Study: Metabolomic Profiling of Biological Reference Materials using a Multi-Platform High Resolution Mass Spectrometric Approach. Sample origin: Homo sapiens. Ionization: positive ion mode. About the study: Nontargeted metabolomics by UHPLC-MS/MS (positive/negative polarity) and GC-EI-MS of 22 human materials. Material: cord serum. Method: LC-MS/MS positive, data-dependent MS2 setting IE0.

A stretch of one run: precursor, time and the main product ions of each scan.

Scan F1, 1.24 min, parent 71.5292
[50.5160]=4 [55.0545]=5 [58.9980]=24 [59.5213]=100 [59.9988]=5 [60.0217]=21 [60.5201]=18 [60.9955]=4
[68.5264]=60 [69.0269]=14 [69.5252]=12 [71.5296]=17

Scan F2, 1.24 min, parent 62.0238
[50.5161]=4 [58.9980]=22 [59.5213]=100 [60.0216]=5

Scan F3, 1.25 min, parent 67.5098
[56.9650]=100 [67.5100]=10

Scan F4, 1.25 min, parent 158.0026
[97.0075]=25 [106.9918]=32 [125.0024]=100

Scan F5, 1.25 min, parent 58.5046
[56.9650]=100

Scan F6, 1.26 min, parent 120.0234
[60.9955]=3 [78.9970]=9 [79.0059]=3 [84.0112]=4 [97.0075]=67 [102.0218]=34 [120.0237]=100

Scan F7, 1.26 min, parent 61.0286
[56.9651]=30 [61.0287]=100

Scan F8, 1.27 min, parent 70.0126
[56.9650]=100 [67.5100]=22

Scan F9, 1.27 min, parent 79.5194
[56.9650]=100 [59.5213]=7 [67.5100]=24 [71.0291]=14 [76.5151]=21

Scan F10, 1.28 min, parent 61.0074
[56.9650]=100

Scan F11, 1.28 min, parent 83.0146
[58.9981]=8 [59.9988]=11 [60.0216]=8 [69.0269]=6 [71.0291]=100 [72.0278]=19 [77.0084]=6 [80.0343]=56
[81.0332]=10

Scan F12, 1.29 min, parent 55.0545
[51.0233]=2 [53.0025]=16 [53.0389]=38 [55.0545]=100

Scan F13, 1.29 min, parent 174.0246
[97.0072]=49 [128.0189]=100 [132.0807]=59 [139.9253]=39 [145.9192]=33 [151.0545]=89

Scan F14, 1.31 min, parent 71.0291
[50.5161]=5 [58.9980]=23 [59.5213]=100 [60.0216]=10 [68.5265]=62 [69.0269]=7 [71.0291]=71

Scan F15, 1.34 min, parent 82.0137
[58.9980]=45 [71.0291]=100 [77.0083]=30 [80.0343]=54 [82.0137]=7

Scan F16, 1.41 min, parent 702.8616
[90.9763]=10 [158.9638]=15 [226.9511]=100 [294.9385]=6 [362.9256]=20 [430.9131]=6

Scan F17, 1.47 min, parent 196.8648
[80.9478]=58 [137.0684]=34 [138.0524]=48 [162.0635]=14 [179.0901]=100 [180.0741]=31

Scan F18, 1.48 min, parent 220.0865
[62.9819]=6 [82.9447]=5 [86.9928]=2 [117.0423]=2 [133.0372]=3 [159.0503]=11 [160.0543]=27 [160.0835]=1
[177.0611]=5 [178.0645]=13 [203.0594]=3 [220.0858]=100

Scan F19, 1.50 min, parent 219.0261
[62.9819]=14 [86.9929]=8 [159.0503]=100 [177.0608]=45 [202.0559]=10

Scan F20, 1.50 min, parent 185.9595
[84.0808]=3 [86.0962]=3 [144.8375]=2 [185.9597]=100

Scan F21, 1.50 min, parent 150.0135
[62.9819]=57 [120.0031]=100 [150.0137]=80

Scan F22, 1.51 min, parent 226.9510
[56.9979]=7 [87.0997]=16 [98.8536]=8 [104.0086]=10 [110.0712]=100 [156.0772]=14 [185.0770]=17 [209.1030]=21

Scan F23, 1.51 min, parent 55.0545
[51.0231]=2 [53.0025]=14 [53.0389]=32 [55.0545]=100

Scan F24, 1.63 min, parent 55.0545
[53.0025]=13 [53.0389]=37 [55.0545]=100

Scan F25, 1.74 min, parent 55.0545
[51.0233]=2 [53.0025]=16 [53.0389]=35 [55.0545]=100

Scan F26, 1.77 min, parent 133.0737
[90.0549]=55 [91.0581]=100

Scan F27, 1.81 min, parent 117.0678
[70.0652]=28 [71.0685]=100

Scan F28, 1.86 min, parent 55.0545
[51.0233]=2 [53.0025]=17 [53.0389]=36 [55.0545]=100

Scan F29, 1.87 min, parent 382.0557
[169.9658]=6 [173.9608]=11 [199.9762]=6 [278.0079]=100 [279.0160]=18 [382.0548]=44

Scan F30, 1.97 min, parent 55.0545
[51.0232]=1 [53.0025]=14 [53.0389]=33 [55.0545]=100

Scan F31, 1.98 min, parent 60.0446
[60.0446]=100 [60.0527]=40 [60.0810]=32

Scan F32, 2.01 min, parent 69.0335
[53.0025]=7 [69.0335]=100

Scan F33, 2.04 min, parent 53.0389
[50.0154]=3 [51.0233]=5 [53.0389]=100

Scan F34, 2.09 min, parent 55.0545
[51.0233]=1 [53.0025]=11 [53.0389]=32 [55.0545]=100

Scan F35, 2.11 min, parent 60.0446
[60.0446]=100 [60.0527]=81 [60.0810]=62

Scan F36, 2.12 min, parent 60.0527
[59.9300]=1 [60.0446]=100 [60.0527]=85 [60.0810]=77

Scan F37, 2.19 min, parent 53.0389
[50.0154]=3 [51.0232]=7 [53.0389]=100

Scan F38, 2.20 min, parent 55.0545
[51.0233]=2 [53.0025]=16 [53.0389]=34 [55.0545]=100

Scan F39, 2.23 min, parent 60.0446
[54.0060]=1 [60.0446]=100

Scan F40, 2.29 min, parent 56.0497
[53.0025]=1 [54.0059]=3 [54.0422]=8 [56.0497]=100

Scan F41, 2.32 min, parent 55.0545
[51.0232]=2 [53.0025]=14 [53.0389]=35 [55.0545]=100

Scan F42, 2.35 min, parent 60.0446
[60.0446]=100 [60.0527]=76 [60.0810]=56

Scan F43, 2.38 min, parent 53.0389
[50.0155]=3 [51.0233]=7 [53.0389]=100

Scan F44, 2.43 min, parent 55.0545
[53.0025]=14 [53.0389]=35 [55.0545]=100

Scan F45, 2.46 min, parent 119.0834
[56.0579]=10 [72.0808]=28 [73.0841]=100

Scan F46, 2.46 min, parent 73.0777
[55.0545]=57 [56.0579]=100 [57.0575]=6 [58.0609]=18

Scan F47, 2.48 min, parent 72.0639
[55.0545]=100 [56.0498]=5 [57.0576]=29

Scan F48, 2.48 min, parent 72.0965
[55.0545]=100 [56.0497]=4 [57.0576]=31

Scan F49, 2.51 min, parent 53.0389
[50.0155]=2 [51.0233]=6 [53.0389]=100

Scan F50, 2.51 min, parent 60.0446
[54.0058]=1 [60.0446]=100

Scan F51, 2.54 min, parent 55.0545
[53.0025]=13 [53.0389]=37 [55.0545]=100
